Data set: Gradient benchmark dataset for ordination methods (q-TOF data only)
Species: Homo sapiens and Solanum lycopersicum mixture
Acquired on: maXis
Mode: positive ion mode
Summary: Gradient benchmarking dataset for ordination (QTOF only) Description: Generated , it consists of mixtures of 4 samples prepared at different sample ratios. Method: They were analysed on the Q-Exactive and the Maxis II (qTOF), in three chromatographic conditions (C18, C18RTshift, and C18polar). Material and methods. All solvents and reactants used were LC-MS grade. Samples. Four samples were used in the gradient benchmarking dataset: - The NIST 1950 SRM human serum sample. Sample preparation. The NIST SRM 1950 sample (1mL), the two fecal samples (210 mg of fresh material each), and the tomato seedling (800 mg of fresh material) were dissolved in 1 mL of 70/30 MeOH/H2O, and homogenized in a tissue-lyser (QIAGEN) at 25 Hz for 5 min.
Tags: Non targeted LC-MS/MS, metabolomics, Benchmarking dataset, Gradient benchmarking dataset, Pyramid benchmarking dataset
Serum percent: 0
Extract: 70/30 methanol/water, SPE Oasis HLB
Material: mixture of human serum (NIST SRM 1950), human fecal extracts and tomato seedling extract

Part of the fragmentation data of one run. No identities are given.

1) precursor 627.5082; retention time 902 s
145.062 <22>,
205.195 <7>,
233.220 <7>,
243.207 <7>,
252.228 <9>,
313.257 <6>,
367.252 <7>,
393.979 <6>,
395.299 <9>,
479.982 <9>,
542.004 <10>,
623.030 <7>,
624.034 <100>,
625.037 <37>

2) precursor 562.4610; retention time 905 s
135.120 <2>,
264.272 <3>,
281.293 <18>,
282.226 <2>,
282.281 <85>,
283.288 <5>,
299.309 <10>,
309.328 <12>,
310.311 <100>,
311.313 <6>,
320.221 <4>,
327.339 <10>,
334.239 <12>,
335.243 <4>

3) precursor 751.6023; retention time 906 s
135.118 <8>,
195.139 <10>,
247.166 <7>,
275.200 <7>,
321.257 <6>,
347.184 <24>,
357.224 <9>,
357.280 <100>,
358.281 <24>,
359.290 <13>,
709.381 <57>,
710.392 <23>,
711.385 <26>,
712.393 <10>

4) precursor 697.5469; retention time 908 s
135.119 <6>,
150.140 <7>,
187.150 <6>,
201.167 <11>,
229.202 <6>,
321.260 <9>,
323.254 <24>,
339.271 <10>,
340.267 <9>,
401.269 <17>,
414.300 <21>,
415.302 <15>,
573.488 <11>,
697.539 <100>

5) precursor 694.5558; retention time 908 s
149.131 <20>,
175.143 <17>,
201.165 <31>,
229.192 <21>,
243.174 <20>,
321.260 <23>,
323.255 <40>,
339.269 <50>,
340.271 <30>,
357.283 <100>,
358.279 <31>,
397.270 <22>,
414.299 <97>,
415.301 <52>

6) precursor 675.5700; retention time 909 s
149.134 <7>,
163.150 <6>,
215.181 <11>,
221.154 <6>,
247.170 <9>,
247.242 <6>,
261.187 <7>,
265.254 <9>,
283.263 <7>,
311.275 <6>,
321.258 <6>,
339.268 <14>,
357.279 <100>,
358.282 <24>

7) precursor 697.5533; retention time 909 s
147.115 <10>,
175.140 <11>,
321.256 <10>,
323.259 <100>,
324.260 <11>,
339.270 <17>,
358.284 <11>,
397.279 <13>,
401.267 <44>,
402.269 <12>,
414.299 <29>,
415.240 <10>,
415.302 <25>,
573.481 <11>

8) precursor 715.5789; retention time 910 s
135.115 <15>,
149.133 <23>,
163.147 <14>,
195.139 <20>,
201.164 <13>,
205.164 <12>,
221.151 <14>,
235.171 <18>,
249.184 <14>,
263.202 <12>,
341.286 <17>,
357.278 <100>,
358.281 <40>,
359.293 <74>

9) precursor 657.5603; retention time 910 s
107.089 <7>,
121.100 <6>,
133.105 <7>,
135.117 <9>,
175.151 <7>,
177.160 <6>,
195.140 <10>,
201.170 <6>,
275.196 <9>,
323.255 <23>,
357.278 <56>,
358.282 <11>,
359.256 <100>,
360.261 <22>

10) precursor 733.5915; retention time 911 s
135.118 <9>,
149.134 <16>,
163.148 <8>,
181.122 <7>,
184.074 <8>,
195.139 <12>,
203.179 <9>,
249.184 <8>,
339.269 <12>,
341.283 <12>,
357.279 <100>,
358.283 <25>,
359.294 <31>,
360.296 <12>

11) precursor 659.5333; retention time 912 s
121.094 <5>,
139.118 <8>,
189.165 <5>,
195.140 <11>,
243.202 <5>,
323.253 <9>,
357.276 <13>,
358.271 <6>,
359.255 <100>,
360.255 <19>,
439.186 <6>,
656.510 <8>,
657.523 <9>,
659.526 <65>

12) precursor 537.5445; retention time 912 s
281.262 <3>,
281.297 <14>,
282.235 <4>,
282.280 <100>,
283.286 <21>,
299.305 <18>,
300.309 <3>

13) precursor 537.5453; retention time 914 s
281.296 <14>,
282.280 <100>,
283.283 <18>,
299.306 <14>,
300.310 <3>

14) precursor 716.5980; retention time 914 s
135.117 <9>,
149.133 <10>,
177.129 <7>,
213.164 <7>,
226.149 <7>,
252.159 <7>,
265.253 <7>,
323.273 <40>,
324.275 <9>,
341.285 <59>,
342.288 <12>,
357.276 <7>,
416.316 <100>,
417.318 <25>

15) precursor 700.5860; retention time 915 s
252.269 <9>,
253.271 <2>,
264.270 <100>,
265.273 <18>,
266.280 <3>,
282.279 <17>,
502.495 <4>,
520.509 <10>,
521.510 <3>,
573.486 <3>,
682.562 <2>

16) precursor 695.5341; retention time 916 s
95.090 <3>,
113.061 <4>,
187.137 <3>,
264.270 <6>,
319.227 <3>,
321.241 <46>,
322.254 <4>,
323.234 <3>,
397.265 <4>,
401.266 <4>,
692.503 <4>,
693.513 <4>,
693.551 <2>,
695.525 <100>

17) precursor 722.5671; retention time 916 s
95.086 <6>,
148.998 <20>,
165.095 <12>,
175.109 <8>,
184.076 <6>,
233.088 <6>,
237.106 <7>,
352.324 <10>,
417.327 <9>,
539.535 <7>,
595.451 <10>,
611.460 <9>,
720.553 <11>,
722.556 <100>

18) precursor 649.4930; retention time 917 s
107.089 <21>,
196.076 <19>,
334.238 <20>,
389.286 <19>,
396.226 <25>,
403.251 <23>,
421.270 <100>,
422.275 <41>,
562.441 <55>,
563.446 <41>,
631.460 <58>,
647.472 <29>

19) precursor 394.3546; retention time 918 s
134.099 <100>,
163.079 <22>,
322.256 <90>,
323.260 <36>

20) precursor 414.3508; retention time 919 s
107.087 <5>,
111.017 <4>,
119.089 <14>,
123.093 <5>,
150.071 <16>,
151.076 <100>,
152.081 <14>,
165.088 <7>,
175.077 <7>,
191.105 <28>,
192.114 <8>,
205.126 <4>,
333.221 <4>,
414.354 <8>

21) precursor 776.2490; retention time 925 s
167.059 <15>,
223.064 <35>,
225.044 <22>,
285.010 <33>,
299.061 <55>,
300.068 <12>,
355.071 <100>,
356.073 <35>,
357.068 <17>,
359.029 <49>,
360.030 <13>,
371.101 <25>,
373.089 <11>,
429.090 <17>

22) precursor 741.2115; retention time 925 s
149.046 <14>,
167.057 <40>,
225.045 <24>,
239.097 <31>,
281.052 <15>,
285.010 <11>,
299.063 <100>,
300.062 <30>,
301.062 <14>,
344.976 <16>,
355.068 <12>,
359.029 <51>,
360.029 <14>,
415.035 <19>

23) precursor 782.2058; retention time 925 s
167.055 <5>,
184.075 <100>,
185.076 <5>,
225.054 <5>,
285.011 <5>,
299.061 <6>,
300.062 <6>,
301.061 <8>,
355.070 <12>,
356.072 <10>,
357.072 <17>,
358.068 <8>,
361.032 <7>,
431.084 <5>

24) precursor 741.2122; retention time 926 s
149.046 <16>,
167.057 <54>,
225.044 <22>,
239.096 <34>,
281.052 <13>,
285.009 <11>,
299.062 <100>,
300.063 <26>,
301.059 <13>,
344.978 <21>,
355.069 <19>,
359.028 <45>,
360.029 <19>,
415.036 <20>

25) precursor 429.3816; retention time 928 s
135.078 <5>,
149.098 <13>,
163.114 <11>,
165.093 <100>,
166.097 <10>,
175.112 <11>,
177.091 <36>,
178.093 <5>,
187.148 <8>,
191.110 <27>,
192.112 <6>,
201.112 <5>,
205.122 <22>,
219.136 <19>

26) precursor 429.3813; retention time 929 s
135.082 <7>,
137.098 <8>,
149.097 <17>,
163.115 <15>,
165.092 <100>,
166.096 <12>,
175.107 <6>,
177.091 <35>,
187.114 <11>,
191.107 <23>,
201.130 <8>,
205.123 <21>,
219.138 <16>,
233.152 <11>

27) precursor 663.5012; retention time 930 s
165.092 <20>,
334.234 <39>,
403.240 <21>,
421.262 <100>,
422.275 <20>,
439.207 <31>,
439.280 <19>,
494.493 <28>,
495.256 <48>,
496.262 <20>,
551.319 <18>,
576.456 <64>,
577.474 <39>,
645.474 <33>

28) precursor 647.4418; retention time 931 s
151.108 <33>,
293.182 <27>,
326.266 <30>,
347.182 <46>,
423.173 <29>,
479.219 <49>,
535.292 <100>,
536.298 <66>,
591.362 <91>,
592.385 <57>,
593.369 <27>

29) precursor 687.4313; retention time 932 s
161.140 <12>,
169.031 <26>,
175.150 <17>,
201.163 <15>,
237.220 <14>,
261.222 <14>,
339.271 <19>,
414.298 <33>,
415.295 <12>,
573.488 <100>,
574.488 <35>,
575.502 <14>,
655.468 <16>,
685.462 <19>

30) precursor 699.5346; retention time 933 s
81.071 <6>,
237.227 <5>,
263.235 <6>,
315.229 <9>,
337.277 <5>,
401.270 <11>,
402.274 <7>,
417.199 <5>,
417.259 <100>,
418.263 <32>,
573.491 <15>,
574.497 <6>,
575.506 <10>,
697.499 <12>

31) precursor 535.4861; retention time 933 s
107.088 <3>,
109.103 <3>,
121.104 <3>,
145.101 <3>,
165.144 <3>,
279.228 <6>,
281.297 <16>,
282.237 <4>,
282.280 <100>,
283.283 <13>,
299.309 <17>,
309.102 <5>,
382.793 <3>

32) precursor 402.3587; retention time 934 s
108.056 <10>,
121.065 <7>,
133.977 <8>,
136.053 <25>,
137.061 <100>,
138.069 <43>,
149.059 <6>,
149.091 <5>,
150.069 <24>,
163.077 <7>,
177.093 <90>,
178.095 <8>,
191.108 <9>,
192.115 <10>

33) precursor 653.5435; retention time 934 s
95.051 <7>,
107.050 <8>,
113.061 <25>,
114.061 <6>,
123.119 <10>,
135.117 <7>,
229.189 <6>,
275.197 <7>,
275.238 <100>,
276.244 <19>,
293.218 <11>,
293.250 <87>,
294.249 <20>,
533.481 <7>

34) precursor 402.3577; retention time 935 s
108.057 <3>,
109.065 <5>,
121.065 <6>,
136.052 <34>,
137.061 <100>,
138.068 <36>,
139.074 <3>,
149.061 <5>,
149.097 <7>,
150.071 <8>,
163.076 <9>,
177.092 <82>,
178.096 <9>,
191.105 <5>

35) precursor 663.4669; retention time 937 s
327.079 <3>,
383.144 <13>,
421.266 <7>,
422.272 <2>,
439.204 <39>,
440.205 <13>,
495.265 <100>,
496.268 <35>,
497.272 <5>,
551.328 <50>,
552.330 <18>,
576.461 <6>,
607.389 <23>,
608.391 <11>

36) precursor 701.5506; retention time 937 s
284.297 <6>,
401.268 <100>,
402.270 <30>,
417.267 <11>,
418.265 <6>,
522.528 <15>,
523.525 <6>,
573.485 <14>,
574.490 <14>,
575.497 <10>,
576.518 <5>,
641.517 <8>,
642.518 <11>,
699.515 <11>

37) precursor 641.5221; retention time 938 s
106.052 <21>,
135.117 <5>,
145.062 <56>,
163.072 <11>,
219.210 <8>,
237.223 <100>,
238.226 <17>,
266.249 <53>,
267.254 <8>,
294.244 <39>,
295.248 <10>,
312.254 <20>,
381.274 <23>,
399.282 <14>

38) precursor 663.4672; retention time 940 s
383.141 <10>,
384.143 <2>,
421.265 <4>,
439.204 <38>,
440.207 <9>,
495.265 <100>,
496.268 <31>,
497.270 <5>,
551.328 <54>,
552.330 <19>,
553.339 <3>,
576.458 <3>,
607.390 <24>,
608.396 <9>

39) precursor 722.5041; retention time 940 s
439.203 <22>,
440.205 <4>,
495.266 <100>,
496.269 <29>,
497.270 <6>,
551.328 <98>,
552.331 <34>,
553.338 <6>,
607.391 <71>,
608.393 <30>,
609.398 <8>,
663.451 <39>,
664.459 <16>,
685.436 <21>

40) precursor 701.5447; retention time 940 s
125.023 <2>,
323.258 <4>,
401.266 <100>,
402.268 <23>,
403.269 <4>,
573.484 <3>,
599.501 <4>

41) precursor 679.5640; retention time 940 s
95.050 <11>,
113.061 <29>,
121.102 <10>,
135.119 <13>,
205.159 <11>,
219.213 <22>,
223.172 <11>,
283.243 <14>,
301.253 <100>,
302.257 <23>,
319.265 <28>,
495.264 <19>,
551.328 <19>,
607.389 <16>

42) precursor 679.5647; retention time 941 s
95.050 <11>,
107.050 <11>,
113.061 <42>,
121.104 <11>,
133.102 <14>,
135.117 <15>,
219.211 <17>,
283.241 <15>,
301.253 <100>,
302.256 <20>,
319.263 <30>,
495.270 <17>,
551.328 <20>,
607.390 <10>

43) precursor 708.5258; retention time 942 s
134.983 <10>,
439.202 <19>,
495.265 <85>,
496.267 <30>,
497.284 <7>,
551.250 <6>,
551.329 <92>,
552.333 <35>,
595.465 <11>,
607.390 <100>,
608.396 <32>,
609.393 <7>,
663.459 <42>,
664.457 <21>

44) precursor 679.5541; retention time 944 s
95.051 <12>,
113.062 <40>,
219.209 <20>,
301.254 <100>,
302.257 <16>,
319.262 <33>,
320.269 <19>,
495.262 <53>,
496.264 <19>,
551.330 <44>,
552.328 <15>,
607.386 <26>,
608.396 <13>,
663.451 <12>

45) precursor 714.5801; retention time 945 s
135.120 <12>,
158.082 <15>,
189.166 <10>,
203.183 <10>,
215.182 <29>,
225.169 <10>,
231.176 <11>,
243.177 <12>,
243.215 <11>,
304.186 <10>,
321.263 <31>,
339.269 <63>,
414.296 <100>,
415.298 <28>

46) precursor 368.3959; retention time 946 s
130.160 <51>,
163.038 <15>,
209.079 <14>,
284.292 <14>,
312.327 <100>,
313.325 <40>

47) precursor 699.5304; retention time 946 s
109.102 <3>,
113.059 <2>,
125.022 <4>,
183.041 <2>,
321.241 <46>,
322.249 <6>,
401.265 <100>,
402.269 <20>,
403.273 <3>,
573.486 <6>,
575.504 <3>,
597.485 <4>,
598.495 <2>,
697.501 <8>

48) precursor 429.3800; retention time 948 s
137.099 <14>,
149.098 <16>,
163.113 <16>,
165.092 <100>,
166.096 <11>,
175.113 <8>,
177.091 <21>,
177.127 <8>,
191.106 <26>,
203.143 <7>,
204.112 <9>,
205.122 <22>,
206.130 <9>,
219.138 <10>

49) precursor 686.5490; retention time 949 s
145.101 <24>,
149.133 <30>,
163.152 <16>,
169.024 <20>,
199.151 <19>,
309.261 <51>,
313.221 <12>,
337.253 <31>,
355.261 <42>,
412.286 <15>,
430.290 <15>,
573.484 <100>,
574.484 <58>,
575.499 <18>

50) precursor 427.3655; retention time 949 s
135.087 <5>,
137.098 <11>,
149.097 <15>,
163.114 <10>,
164.089 <9>,
165.092 <100>,
166.098 <5>,
175.113 <8>,
177.090 <16>,
177.127 <6>,
179.070 <5>,
191.108 <13>,
201.129 <8>,
205.123 <23>

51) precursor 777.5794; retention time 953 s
201.163 <7>,
332.272 <9>,
401.206 <7>,
401.266 <100>,
402.225 <9>,
402.272 <16>,
447.301 <8>

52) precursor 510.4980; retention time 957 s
135.117 <2>,
196.207 <18>,
208.208 <100>,
209.211 <15>,
224.236 <5>,
226.218 <15>,
236.238 <56>,
237.241 <10>,
254.252 <5>,
256.258 <2>,
264.271 <26>,
265.273 <7>,
282.279 <6>,
284.291 <3>

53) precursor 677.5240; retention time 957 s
81.037 <44>,
301.250 <73>,
302.254 <70>,
348.252 <72>,
401.272 <71>,
403.274 <46>,
435.287 <100>,
549.312 <62>,
551.326 <47>,
551.353 <45>,
590.474 <100>,
591.497 <52>,
617.501 <48>,
675.511 <70>

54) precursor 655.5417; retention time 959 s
95.088 <10>,
106.051 <29>,
145.063 <62>,
233.227 <34>,
251.237 <45>,
252.239 <15>,
280.265 <100>,
281.270 <11>,
308.259 <76>,
309.264 <17>,
326.271 <30>,
395.290 <43>,
396.295 <14>,
413.300 <29>

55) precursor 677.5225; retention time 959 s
128.032 <17>,
136.117 <8>,
302.266 <12>,
348.252 <20>,
417.278 <10>,
435.283 <100>,
436.294 <17>,
572.468 <9>,
573.472 <8>,
590.478 <80>,
591.485 <36>,
592.481 <6>,
659.504 <28>,
660.506 <15>

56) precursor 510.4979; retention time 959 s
95.088 <4>,
196.206 <11>,
208.207 <100>,
209.210 <15>,
226.217 <16>,
227.222 <4>,
242.259 <3>,
252.268 <10>,
264.268 <4>,
270.283 <10>,
284.301 <4>,
288.293 <3>,
494.492 <8>,
495.495 <4>

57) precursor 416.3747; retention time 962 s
86.968 <4>,
119.086 <8>,
123.088 <5>,
135.081 <5>,
137.065 <5>,
150.070 <19>,
151.040 <4>,
151.076 <100>,
152.085 <14>,
170.968 <3>,
177.095 <12>,
191.109 <26>,
205.122 <5>

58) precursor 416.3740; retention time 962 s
119.086 <3>,
122.071 <2>,
123.080 <2>,
135.079 <4>,
150.067 <19>,
151.075 <100>,
152.081 <12>,
163.111 <2>,
164.086 <3>,
165.087 <2>,
177.092 <8>,
191.108 <23>,
205.126 <4>

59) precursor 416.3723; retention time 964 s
122.074 <3>,
123.081 <5>,
135.080 <2>,
150.069 <23>,
151.077 <100>,
152.081 <14>,
163.076 <2>,
164.084 <4>,
177.093 <5>,
191.108 <25>,
192.112 <4>,
205.125 <3>

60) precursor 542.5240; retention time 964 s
109.104 <14>,
121.104 <9>,
240.266 <11>,
248.983 <12>,
250.998 <14>,
252.271 <70>,
253.280 <13>,
270.279 <100>,
271.288 <15>,
283.277 <13>,
311.297 <18>,
524.506 <80>,
525.509 <37>,
526.503 <13>

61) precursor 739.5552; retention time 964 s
129.061 <3>,
163.145 <3>,
461.292 <24>,
462.290 <10>,
637.532 <5>,
679.525 <4>,
739.550 <100>

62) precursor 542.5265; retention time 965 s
95.088 <5>,
109.103 <7>,
240.269 <20>,
252.267 <90>,
253.270 <12>,
254.251 <9>,
256.264 <8>,
270.280 <100>,
271.283 <18>,
272.258 <24>,
506.491 <11>,
507.502 <6>,
524.502 <65>,
525.509 <23>

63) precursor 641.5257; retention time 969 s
81.073 <14>,
131.095 <15>,
166.958 <14>,
223.096 <12>,
277.221 <11>,
321.238 <100>,
323.251 <18>,
324.269 <19>,
365.264 <33>,
639.492 <14>,
639.524 <17>

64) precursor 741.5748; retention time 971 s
113.063 <35>,
149.133 <30>,
184.072 <51>,
193.096 <36>,
227.055 <34>,
281.116 <31>,
443.180 <30>,
573.482 <55>,
639.535 <85>,
739.555 <100>

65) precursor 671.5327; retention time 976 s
102.092 <15>,
113.063 <18>,
251.146 <16>,
277.253 <100>,
278.259 <37>,
295.262 <90>,
296.259 <21>,
321.237 <35>,
336.273 <19>,
377.269 <35>,
414.305 <19>,
573.494 <16>,
612.498 <17>,
669.481 <19>

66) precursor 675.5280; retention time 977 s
191.176 <3>,
277.255 <7>,
295.268 <3>,
321.241 <35>,
322.246 <4>,
323.257 <6>,
377.266 <100>,
378.270 <23>,
401.268 <7>,
403.277 <4>,
573.484 <3>,
672.532 <18>,
673.527 <9>,
675.518 <41>

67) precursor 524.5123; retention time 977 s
252.271 <11>,
264.270 <100>,
265.271 <14>,
266.281 <4>,
282.279 <8>,
522.599 <2>

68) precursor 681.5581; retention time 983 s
95.052 <32>,
113.060 <29>,
131.089 <28>,
137.136 <30>,
161.139 <22>,
163.145 <23>,
189.137 <26>,
225.185 <23>,
237.111 <22>,
303.262 <29>,
304.265 <23>,
322.284 <27>,
573.482 <100>,
679.445 <22>

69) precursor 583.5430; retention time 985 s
97.103 <21>,
109.104 <17>,
121.103 <22>,
135.117 <19>,
139.112 <22>,
149.132 <22>,
177.165 <17>,
181.161 <18>,
209.195 <15>,
247.244 <57>,
265.253 <100>,
266.258 <20>,
283.267 <24>,
558.015 <39>

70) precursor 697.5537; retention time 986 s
111.080 <50>,
123.081 <71>,
141.101 <49>,
221.232 <55>,
321.268 <68>,
335.255 <85>,
339.284 <64>,
414.300 <83>,
491.207 <50>,
573.479 <49>,
575.497 <68>,
637.510 <78>,
695.512 <100>

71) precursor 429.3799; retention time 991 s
136.090 <6>,
137.097 <8>,
149.096 <10>,
163.112 <11>,
164.084 <10>,
165.092 <100>,
166.096 <10>,
175.113 <6>,
177.091 <21>,
190.100 <5>,
191.107 <22>,
201.131 <6>,
205.122 <19>,
219.137 <13>

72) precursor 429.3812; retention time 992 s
136.088 <3>,
137.097 <6>,
149.098 <9>,
163.114 <12>,
164.084 <12>,
165.092 <100>,
166.095 <11>,
175.113 <5>,
177.092 <19>,
187.112 <3>,
191.108 <15>,
205.123 <22>,
219.140 <8>,
233.155 <3>

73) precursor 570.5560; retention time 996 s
95.088 <9>,
251.240 <8>,
254.287 <16>,
266.284 <80>,
268.265 <25>,
269.266 <12>,
284.296 <100>,
285.299 <18>,
302.304 <14>,
310.271 <9>,
326.304 <10>,
534.521 <28>,
552.534 <70>,
553.538 <41>

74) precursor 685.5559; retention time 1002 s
109.101 <10>,
169.028 <9>,
303.267 <10>,
321.237 <33>,
323.256 <24>,
337.271 <8>,
385.272 <16>,
401.275 <11>,
402.267 <11>,
403.281 <14>,
573.486 <37>,
574.494 <13>,
625.507 <12>,
683.520 <100>

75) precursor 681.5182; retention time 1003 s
95.089 <2>,
113.063 <4>,
125.024 <4>,
245.224 <2>,
321.240 <3>,
401.268 <100>,
402.272 <19>,
403.271 <3>

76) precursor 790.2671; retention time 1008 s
167.057 <24>,
223.069 <28>,
237.080 <100>,
239.096 <13>,
285.011 <19>,
299.067 <39>,
355.070 <96>,
356.073 <20>,
357.070 <17>,
359.029 <41>,
360.024 <13>,
361.030 <15>,
371.100 <24>,
429.085 <20>

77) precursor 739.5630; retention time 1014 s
117.094 <37>,
225.036 <52>,
266.171 <36>,
333.149 <51>,
337.171 <40>,
377.266 <100>,
378.275 <38>,
679.469 <37>,
682.535 <36>

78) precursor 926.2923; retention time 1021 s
167.062 <16>,
223.069 <19>,
285.018 <15>,
299.072 <30>,
300.068 <15>,
355.077 <100>,
356.080 <47>,
357.074 <23>,
359.039 <36>,
360.042 <16>,
361.037 <18>,
371.108 <44>,
372.114 <17>,
429.097 <28>
